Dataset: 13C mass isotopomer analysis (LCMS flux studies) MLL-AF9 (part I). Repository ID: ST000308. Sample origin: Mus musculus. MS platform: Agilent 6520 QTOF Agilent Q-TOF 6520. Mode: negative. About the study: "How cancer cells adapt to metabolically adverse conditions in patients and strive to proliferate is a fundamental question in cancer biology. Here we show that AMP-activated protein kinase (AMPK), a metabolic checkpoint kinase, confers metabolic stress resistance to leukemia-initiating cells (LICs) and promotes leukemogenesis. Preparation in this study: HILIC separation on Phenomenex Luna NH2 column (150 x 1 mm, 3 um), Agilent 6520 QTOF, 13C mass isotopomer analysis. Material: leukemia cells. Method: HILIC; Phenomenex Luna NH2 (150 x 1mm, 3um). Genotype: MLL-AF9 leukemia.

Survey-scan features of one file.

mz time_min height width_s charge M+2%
766.537 0.20 1.7e3 46 - -
808.580 0.39 3.9e3 86 - -
388.133 0.42 1.6e3 7 - -
331.098 0.44 1.7e3 31 - -
401.045 0.47 1.5e3 31 - -
516.153 0.47 1.4e3 82 - -
560.499 0.52 2.9e3 35 - -
604.487 0.55 1.4e3 17 - -
658.569 0.59 2.1e3 28 - -
330.081 0.59 1.7e3 39 - -
668.609 0.62 1.8e3 16 - -
835.625 0.64 1.5e3 58 - -
690.627 0.64 1.5e3 14 - -
753.549 0.65 1.4e3 17 - -
288.910 0.69 1.4e3 14 - -
261.052 0.70 1.5e3 8 - -
805.984 0.74 3.5e3 8 - -
326.033 0.75 1.9e3 22 - -
831.622 0.75 1.3e3 55 - -
445.228 0.79 1.3e3 27 - -
658.557 0.80 1.9e3 7 - -
329.921 0.80 1.3e3 33 - -
401.042 0.80 1.3e3 15 - -
671.616 0.82 1.2e3 9 - -
276.933 0.89 1.9e3 10 - -
832.616 0.89 1.6e3 68 - -
673.484 0.92 2.3e3 39 - -
688.613 0.94 2.1e3 14 - -
754.559 0.94 1.5e3 69 1 -
423.093 0.94 1.3e3 81 - -
466.145 0.97 1.7e3 10 - -
311.908 1.00 1.3e3 28 - -
443.234 1.10 2.3e3 69 - -
347.089 1.12 1.3e3 15 - -
330.078 1.14 1.6e3 16 - -
658.565 1.17 2.2e3 25 - -
345.090 1.19 2.9e3 69 - -
634.501 1.19 2.1e3 22 - -
388.127 1.20 1.9e3 10 - -
326.034 1.22 1.9e3 47 - -
